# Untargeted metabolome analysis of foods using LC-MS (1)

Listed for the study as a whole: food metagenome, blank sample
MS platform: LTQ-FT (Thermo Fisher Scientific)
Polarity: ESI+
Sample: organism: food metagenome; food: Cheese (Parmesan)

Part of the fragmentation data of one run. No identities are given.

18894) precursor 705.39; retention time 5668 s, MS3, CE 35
{"peak_list": [[208.9792,23],[235.0121,17],[247.2248,27],[252.9093,19],[265.2590,30],[279.2745,17],[291.3750,76],[299.0166,28],[309.3415,13],[327.4728,15],[335.0610,100],[361.2212,13],[365.4173,16],[385.6337,13],[423.3157,23],[511.0618,12],[529.3084,22],[557.4592,14],[573.4952,25],[579.2033,43],[617.1125,59],[661.5313,67]]}

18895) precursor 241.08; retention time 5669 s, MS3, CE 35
{"peak_list": [[120.8739,3],[151.0939,10],[171.1029,3],[185.1941,3],[191.1684,31],[199.0287,3],[209.1722,100]]}

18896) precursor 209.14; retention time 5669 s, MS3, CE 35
{"peak_list": [[96.9442,3],[106.9882,2],[109.0685,3],[111.0010,3],[120.9871,4],[123.1152,3],[124.8675,3],[135.0687,9],[139.1190,2],[149.1353,5],[151.1018,2],[191.1005,100]]}

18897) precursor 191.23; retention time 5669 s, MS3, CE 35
{"peak_list": [[80.9665,5],[92.8772,7],[95.0018,16],[97.1421,3],[107.1621,7],[108.9923,16],[111.0426,3],[120.9947,47],[123.0705,10],[135.0280,100],[149.1215,48],[163.0049,20]]}

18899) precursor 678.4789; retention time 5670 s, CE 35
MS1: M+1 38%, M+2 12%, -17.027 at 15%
{"peak_list": [[265.1222,2],[291.1899,5],[309.1677,3],[335.1051,4],[535.2487,3],[573.3206,2],[617.3581,4],[661.3369,100],[662.3463,37]]}

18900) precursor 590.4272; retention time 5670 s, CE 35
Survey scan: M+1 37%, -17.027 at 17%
{"peak_list": [[291.2775,4],[335.0969,2],[379.1033,2],[447.2460,4],[485.3545,2],[573.2955,100]]}

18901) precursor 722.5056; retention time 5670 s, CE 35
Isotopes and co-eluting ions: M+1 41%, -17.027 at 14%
{"peak_list": [[220.8631,2],[265.0405,3],[291.2946,5],[299.2548,2],[308.9542,3],[335.1852,3],[378.9552,2],[397.0655,3],[425.1340,2],[441.2875,2],[579.2750,4],[617.3450,3],[661.3785,6],[687.2567,3],[705.3554,100]]}

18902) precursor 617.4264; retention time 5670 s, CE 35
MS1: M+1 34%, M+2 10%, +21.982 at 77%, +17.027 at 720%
{"peak_list": [[208.9606,8],[221.1119,8],[234.9271,8],[247.1448,12],[255.1732,15],[265.1020,11],[279.1161,12],[291.2998,100],[299.2233,19],[304.9494,9],[309.0582,10],[317.1890,13],[335.1425,75],[359.2679,6],[403.2567,12],[423.1298,6],[485.1936,10],[491.3115,68],[529.2040,40],[573.4376,32],[598.8280,11],[599.5599,17]]}

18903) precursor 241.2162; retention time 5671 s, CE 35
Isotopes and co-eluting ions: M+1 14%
{"peak_list": [[171.1354,2],[185.0263,2],[191.1400,28],[209.1509,100]]}

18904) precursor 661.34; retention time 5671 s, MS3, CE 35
{"peak_list": [[221.0641,15],[235.2716,14],[247.3596,24],[253.1581,10],[255.2368,8],[265.0147,10],[279.0410,11],[291.2646,100],[299.2715,11],[309.0548,15],[323.0531,13],[335.2739,32],[343.0184,12],[353.2947,8],[361.1436,8],[441.1826,12],[529.3293,27],[535.1917,59],[555.3815,11],[573.1975,37],[617.3243,59],[643.0203,11]]}

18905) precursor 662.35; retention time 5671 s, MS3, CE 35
{"peak_list": [[209.7526,11],[220.9364,16],[247.3539,20],[265.1195,16],[291.2791,100],[292.2785,16],[297.0318,13],[299.2661,20],[309.2383,13],[310.0995,11],[317.1447,35],[335.0736,67],[336.1477,42],[343.4747,11],[379.1367,16],[485.3521,11],[529.4008,21],[535.1359,59],[573.4770,20],[574.4525,17],[617.3987,74],[618.4288,19]]}

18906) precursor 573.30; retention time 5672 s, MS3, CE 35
{"peak_list": [[176.9988,4],[198.9733,4],[208.9452,4],[217.2221,4],[220.9214,4],[235.0765,10],[247.1363,13],[253.0248,4],[255.0450,6],[264.9455,6],[289.2387,10],[291.1847,100],[309.2376,3],[315.2009,4],[317.2338,10],[335.1494,21],[359.2040,9],[403.3320,9],[447.1874,56],[485.1714,21],[529.2481,20],[555.0818,8]]}

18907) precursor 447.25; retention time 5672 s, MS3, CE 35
{"peak_list": [[131.1206,8],[163.1993,45],[164.9812,100],[177.1181,10],[188.9106,12],[193.4676,11],[207.1400,27],[208.8625,51],[217.0106,35],[234.7373,33],[237.1429,8],[248.6700,13],[252.8699,87],[255.3776,15],[309.2222,9],[342.8914,14],[403.2073,64]]}

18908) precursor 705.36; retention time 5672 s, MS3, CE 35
{"peak_list": [[209.0887,40],[220.9812,36],[235.0601,86],[237.1955,29],[255.3889,67],[265.1604,66],[291.2791,91],[299.4681,49],[309.2094,44],[318.9402,30],[335.2216,93],[353.2103,36],[361.1600,36],[397.3757,25],[425.2800,32],[441.4286,56],[467.1473,89],[469.5012,58],[565.2382,37],[579.5433,100],[661.2816,38],[687.6333,24]]}

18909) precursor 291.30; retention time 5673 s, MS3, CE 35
{"peak_list": [[146.9475,36],[164.9863,56],[193.0650,15],[247.2102,100]]}

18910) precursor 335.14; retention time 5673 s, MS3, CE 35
{"peak_list": [[247.2004,100]]}

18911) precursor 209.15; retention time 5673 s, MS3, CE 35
{"peak_list": [[95.0450,3],[106.9508,3],[109.0843,5],[110.9552,4],[121.0238,4],[124.9990,4],[135.0257,9],[139.0950,3],[149.1191,8],[151.0393,2],[153.0227,2],[191.1761,100]]}

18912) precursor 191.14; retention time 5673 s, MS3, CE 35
{"peak_list": [[78.7893,3],[80.9074,3],[92.9830,16],[95.0896,24],[106.9327,22],[108.9654,27],[110.9930,2],[121.0017,42],[123.1956,8],[124.7965,2],[134.9898,73],[149.1021,100],[163.0397,12]]}

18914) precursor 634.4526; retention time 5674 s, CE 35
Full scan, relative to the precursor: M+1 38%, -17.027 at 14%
{"peak_list": [[291.3433,4],[335.0767,5],[491.1993,4],[529.4197,3],[573.3162,2],[617.3130,100]]}

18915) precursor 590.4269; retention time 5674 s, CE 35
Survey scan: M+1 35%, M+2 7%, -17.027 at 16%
{"peak_list": [[291.1690,5],[447.2547,4],[485.3350,2],[573.3155,100]]}

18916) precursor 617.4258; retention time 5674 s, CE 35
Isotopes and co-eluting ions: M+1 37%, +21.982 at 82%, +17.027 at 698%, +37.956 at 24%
{"peak_list": [[191.0776,8],[220.9077,12],[247.1855,16],[255.0885,9],[265.2338,11],[279.0546,12],[289.2070,20],[291.3129,100],[299.2723,15],[305.3105,9],[309.1326,9],[317.3210,13],[335.1080,72],[353.2439,8],[359.3800,10],[485.1321,7],[491.2416,47],[529.3101,27],[543.3641,11],[573.3950,46],[598.8499,7],[599.5999,31]]}

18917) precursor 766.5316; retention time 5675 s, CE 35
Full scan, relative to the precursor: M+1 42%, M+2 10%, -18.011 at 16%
{"peak_list": [[235.1376,3],[265.1921,2],[291.3062,10],[309.1902,4],[335.0112,9],[353.2474,2],[379.1642,4],[397.1292,2],[467.1096,3],[529.3597,2],[623.2426,4],[705.4421,5],[748.7654,4],[749.3776,100]]}

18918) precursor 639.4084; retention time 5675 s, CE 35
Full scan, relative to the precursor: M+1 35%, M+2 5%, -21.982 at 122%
{"peak_list": [[227.1947,2],[243.1661,3],[271.1346,5],[287.2469,10],[315.1850,2],[331.3130,2],[347.2998,2],[375.3271,16],[376.3574,2],[391.3133,7],[419.4387,7],[513.4965,32],[514.4426,5],[553.4156,100],[554.4224,27],[567.5400,3],[568.5511,3],[621.4981,4]]}

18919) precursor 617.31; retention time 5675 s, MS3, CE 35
{"peak_list": [[199.1036,8],[209.1077,10],[235.2620,13],[247.2715,31],[265.1353,25],[279.0689,9],[289.2302,10],[291.3047,100],[299.2506,28],[305.2812,8],[308.9947,13],[317.3890,8],[335.1830,66],[343.2603,10],[403.1912,15],[423.2012,10],[447.2425,8],[485.3338,8],[491.2585,30],[529.3436,52],[573.4241,36],[599.4537,11]]}

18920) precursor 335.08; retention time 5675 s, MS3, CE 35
{"peak_list": [[162.8656,8],[209.1311,4],[247.2830,100]]}

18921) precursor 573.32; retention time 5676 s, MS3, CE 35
{"peak_list": [[176.9996,10],[191.1541,14],[235.2027,9],[247.2156,21],[255.1766,15],[265.1583,12],[273.3201,9],[279.0612,6],[291.1846,100],[299.2853,7],[309.0543,7],[317.1599,6],[323.1875,6],[335.1413,48],[359.3769,24],[378.9617,6],[403.0826,10],[447.2889,66],[467.2637,11],[485.3661,17],[529.3303,22],[555.2534,8]]}

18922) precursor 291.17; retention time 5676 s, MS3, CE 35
{"peak_list": [[112.2505,4],[146.9216,26],[165.0135,5],[247.1998,100]]}

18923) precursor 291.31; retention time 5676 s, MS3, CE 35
{"peak_list": [[84.6655,6],[147.2584,27],[247.3074,100]]}

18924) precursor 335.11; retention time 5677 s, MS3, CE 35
{"peak_list": [[247.3899,100]]}

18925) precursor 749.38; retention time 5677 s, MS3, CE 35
{"peak_list": [[196.0824,96],[247.2974,66],[252.5427,7],[265.3185,11],[279.3873,17],[291.3730,100],[299.2569,10],[323.3889,23],[377.4330,45],[423.1161,40],[469.0836,52],[513.1149,22],[579.3151,26],[617.4838,42],[623.2003,47],[705.2850,46],[730.7017,18]]}
